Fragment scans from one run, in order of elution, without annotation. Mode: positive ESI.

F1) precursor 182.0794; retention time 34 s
strong (>30%): 113.9640
medium (5-30%): 72.9374 131.9747 136.0762 141.9590 159.9693 182.0801
weak (<5%): 90.9478

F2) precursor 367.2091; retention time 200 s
strong (>30%): 367.2094
medium (5-30%): 91.8878 153.0185 163.0391 184.1335 289.0710
weak (<5%): 84.0810 124.0762 133.1015 134.0967

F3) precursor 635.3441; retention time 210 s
strong (>30%): 387.1916
medium (5-30%): 299.1394 348.2075 358.1525 388.1949 464.2180 465.2247
weak (<5%): 346.1917 357.1444 511.2679

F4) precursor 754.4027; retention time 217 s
strong (>30%): 207.1131 343.1651
medium (5-30%): 180.1021 208.1164 273.1233 303.1708 321.1450 332.1970 339.1554 344.1700

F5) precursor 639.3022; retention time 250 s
strong (>30%): 301.1547
medium (5-30%): 124.0759 166.0859 168.9283 249.0875 289.1548 302.1579 352.1587 413.1714 431.1810

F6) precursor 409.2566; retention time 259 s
strong (>30%): 409.2563
medium (5-30%): 72.0811 81.0701 84.0810 85.0649 90.9768 93.0699 119.0861 145.1013 376.8906

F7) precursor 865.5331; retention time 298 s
strong (>30%): 80.9480
medium (5-30%): 82.9450 437.2639 473.2406 473.3236 474.3267
weak (<5%): 474.2437

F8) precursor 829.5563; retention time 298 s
strong (>30%): 437.2639
medium (5-30%): 357.2788 365.3203 383.3309 415.2822 437.1952 438.2674 438.3583
weak (<5%): 384.3346 438.1970

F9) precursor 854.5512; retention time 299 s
strong (>30%): 419.2171 462.2591
medium (5-30%): 120.9663 299.2583 401.2063 420.2191 462.2895 463.2625 493.7889 597.9305

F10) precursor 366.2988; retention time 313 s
strong (>30%): 366.2985
medium (5-30%): 80.9481 91.8873 91.8897 95.0854 135.1178 149.1329 220.8521 284.0373 348.2179

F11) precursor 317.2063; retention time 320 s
strong (>30%): 317.2065
medium (5-30%): 57.0705 81.0700 90.9768 95.0857 97.0650 109.1014 123.0809 271.1429 298.2750

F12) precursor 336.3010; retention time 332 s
strong (>30%): 336.3009
medium (5-30%): 126.0664
weak (<5%): 67.0546 69.0702 90.9767 97.0648 123.0803 139.0745 268.3001 279.9410

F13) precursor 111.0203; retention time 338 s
strong (>30%): 87.0041 88.0043 89.0020 97.0096
medium (5-30%): 70.0654 98.0073 105.0034
weak (<5%): 56.9653 83.0606 100.0244

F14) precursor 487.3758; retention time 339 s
strong (>30%): 487.3758
medium (5-30%): 51.9456 77.0673 90.9767 91.8891 168.2069 226.9515 427.3657 447.7441 477.2914

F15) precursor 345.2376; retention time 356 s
strong (>30%): 345.2378
weak (<5%): 60.0448 67.0547 69.0702 91.8894 95.0855 97.0648 97.1014 109.0655 123.0807

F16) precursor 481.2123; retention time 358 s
strong (>30%): 165.0912 345.2377
medium (5-30%): 166.0946 346.2409

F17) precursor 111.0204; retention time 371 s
strong (>30%): 88.0043 89.0020 97.0096
medium (5-30%): 70.0655 87.0042 98.0073
weak (<5%): 69.0451

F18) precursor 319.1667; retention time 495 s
strong (>30%): 184.8894 319.1665
medium (5-30%): 90.9767 252.8763
weak (<5%): 182.8952

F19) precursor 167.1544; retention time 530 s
strong (>30%): 84.9598
medium (5-30%): 102.9704 120.9810 143.9971 167.1544
